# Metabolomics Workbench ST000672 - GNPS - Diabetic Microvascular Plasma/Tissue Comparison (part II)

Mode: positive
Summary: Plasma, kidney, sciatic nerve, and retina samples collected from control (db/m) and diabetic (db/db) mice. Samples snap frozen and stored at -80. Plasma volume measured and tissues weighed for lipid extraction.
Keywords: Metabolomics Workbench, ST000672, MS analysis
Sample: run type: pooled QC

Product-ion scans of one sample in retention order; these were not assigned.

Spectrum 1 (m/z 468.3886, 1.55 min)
89.062	90
102.126	32
104.109	37
133.086	221
161.021	47
177.116	115
195.132	53
239.140	66
283.175	999
289.267	44
367.217	35
407.248	63
425.263	118
451.362	492
451.478	31

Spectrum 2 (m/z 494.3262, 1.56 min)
184.071	34
216.061	105
290.286	146
308.293	100
353.267	105
431.190	43
444.292	123
462.297	999
477.299	50
494.333	388

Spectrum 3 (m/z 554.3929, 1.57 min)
184.073	135
478.329	66
496.339	999
554.392	128

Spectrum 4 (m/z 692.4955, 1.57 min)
104.109	21
133.088	31
147.081	16
305.245	35
339.287	31
349.290	25
459.229	23
459.255	98
518.324	504
519.323	27
528.328	20
529.143	18
577.522	372
589.183	89
632.216	17
632.269	32
656.392	21
675.451	94
675.478	97
692.493	999

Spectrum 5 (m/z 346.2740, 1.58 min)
88.111	28
98.985	319
119.087	56
174.990	180
176.990	124
250.998	105
252.998	293
311.268	27
329.008	762
329.198	117
331.182	41
346.274	999

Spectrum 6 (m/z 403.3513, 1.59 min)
59.062	15
85.026	12
85.032	8
86.032	18
87.033	29
88.114	6
149.019	8
186.090	6
188.107	29
198.096	6
202.124	9
216.135	13
228.137	37
343.195	70
343.266	8
344.278	51
345.157	35
373.084	9
373.190	123
388.212	33
403.352	999

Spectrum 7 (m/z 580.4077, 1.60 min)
184.073	369
457.202	55
504.343	43
518.254	55
522.355	999
580.405	143

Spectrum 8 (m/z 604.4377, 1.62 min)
88.108	10
89.063	12
102.130	34
104.106	25
121.064	10
133.089	46
165.090	11
177.114	12
184.073	28
255.155	11
261.223	15
305.242	39
349.283	12
439.206	8
441.321	26
447.255	39
460.251	45
485.271	18
500.247	14
500.262	9
504.265	16
505.264	30
507.436	51
519.312	46
519.330	93
541.254	12
542.241	15
543.168	9
543.186	31
544.310	15
544.341	78
545.312	9
546.360	90
586.337	13
587.414	224
604.441	999

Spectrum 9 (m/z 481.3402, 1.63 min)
339.289	138
340.292	999

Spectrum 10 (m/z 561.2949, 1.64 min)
59.064	76
86.096	7
178.119	11
262.231	9
439.188	22
439.203	17
440.178	17
440.187	22
440.201	32
440.221	36
457.230	23
462.271	17
462.295	72
500.261	18
501.193	6
501.243	55
502.239	99
544.320	6
544.396	15
561.303	999

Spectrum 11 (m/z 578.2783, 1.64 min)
321.215	44
457.201	999
475.211	39
518.251	842
578.275	131

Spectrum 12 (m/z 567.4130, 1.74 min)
88.113	101
339.289	823
462.304	71
473.171	33
480.309	999
509.324	32
522.354	44
534.240	46
567.413	750

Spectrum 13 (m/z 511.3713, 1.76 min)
125.000	50
184.074	999
185.076	314
370.291	41
493.348	114

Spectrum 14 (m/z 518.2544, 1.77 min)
104.109	91
136.931	33
146.982	41
313.273	75
321.211	46
457.203	772
459.249	999
475.225	64
518.260	717

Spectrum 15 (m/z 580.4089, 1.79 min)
184.073	130
504.345	57
522.356	999
580.409	160

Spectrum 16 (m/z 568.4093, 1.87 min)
184.072	181
492.345	55
510.354	999
568.408	150

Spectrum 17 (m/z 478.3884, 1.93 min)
88.114	754
337.270	54
377.182	28
434.265	49
478.389	999

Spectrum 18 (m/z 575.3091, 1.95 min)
59.063	79
100.112	10
184.076	9
409.753	7
452.225	22
455.158	29
473.264	7
513.180	8
515.298	15
517.247	31
517.280	15
532.330	70
532.355	8
533.334	16
557.382	8
575.316	999

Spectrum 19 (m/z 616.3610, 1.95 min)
59.061	8
83.084	9
100.105	11
100.112	51
100.121	7
119.091	27
274.962	64
451.219	120
457.207	15
473.268	49
475.272	67
511.213	23
513.236	31
517.251	113
517.272	26
534.349	21
555.230	158
555.249	40
556.267	104
556.310	24
557.146	8
557.169	32
571.185	8
571.217	32
616.363	999

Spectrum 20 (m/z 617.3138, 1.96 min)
104.108	34
473.266	345
532.339	999
617.317	798

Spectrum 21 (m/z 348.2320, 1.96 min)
91.056	137
98.985	71
119.086	999
176.987	34
254.991	35
331.002	128
331.209	203
348.236	394

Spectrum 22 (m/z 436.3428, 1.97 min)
57.072	44
88.114	69
149.027	428
167.034	240
222.085	70
279.160	78
337.179	64
363.320	67
391.286	565
400.341	94
401.288	117
419.311	191
436.349	999

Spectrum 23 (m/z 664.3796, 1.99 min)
219.177	49
259.173	36
265.103	38
295.118	161
399.177	36
517.217	68
527.299	121
532.324	48
535.231	176
573.293	46
591.284	50
647.356	999
664.388	987

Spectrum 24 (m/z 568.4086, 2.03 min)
184.073	126
492.343	80
510.355	999
568.406	142

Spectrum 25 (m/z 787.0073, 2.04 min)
104.106	34
184.076	30
435.401	103
473.265	458
532.341	999
533.341	31
683.239	47
756.398	49
756.928	57
787.006	151

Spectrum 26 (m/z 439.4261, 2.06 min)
59.064	36
88.113	233
155.009	70
266.284	191
267.288	999
284.293	85
285.298	539
335.185	63
352.323	38
365.262	148
376.321	34
379.204	34
395.250	31
396.259	38
421.290	615
422.273	115
422.353	88
439.425	391

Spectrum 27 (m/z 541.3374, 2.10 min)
59.065	6
143.153	10
285.241	27
305.243	5
328.221	10
335.174	13
373.954	6
373.973	11
377.233	153
395.233	9
395.251	14
421.242	25
437.291	9
442.205	6
442.237	18
458.269	6
459.206	6
464.320	34
480.247	17
481.179	25
481.253	13
481.304	11
481.331	9
483.307	10
483.358	33
483.378	6
503.252	10
503.273	18
505.257	6
524.192	20
524.332	7
524.431	10
541.335	999

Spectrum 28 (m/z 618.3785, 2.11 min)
88.114	129
119.082	6
184.071	7
229.001	9
453.206	6
454.214	30
455.328	7
459.204	18
464.305	19
469.326	6
474.261	48
477.366	7
483.290	8
502.259	16
531.255	10
531.292	13
532.315	6
532.346	8
533.344	103
558.429	21
558.449	57
559.202	17
576.449	31
577.408	13
583.407	8
601.239	9
601.413	19
616.441	8
618.377	999

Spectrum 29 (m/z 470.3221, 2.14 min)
161.018	127
347.313	94
409.266	197
427.280	955
470.321	999

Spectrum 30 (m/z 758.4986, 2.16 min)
441.208	592
502.260	999
758.500	717
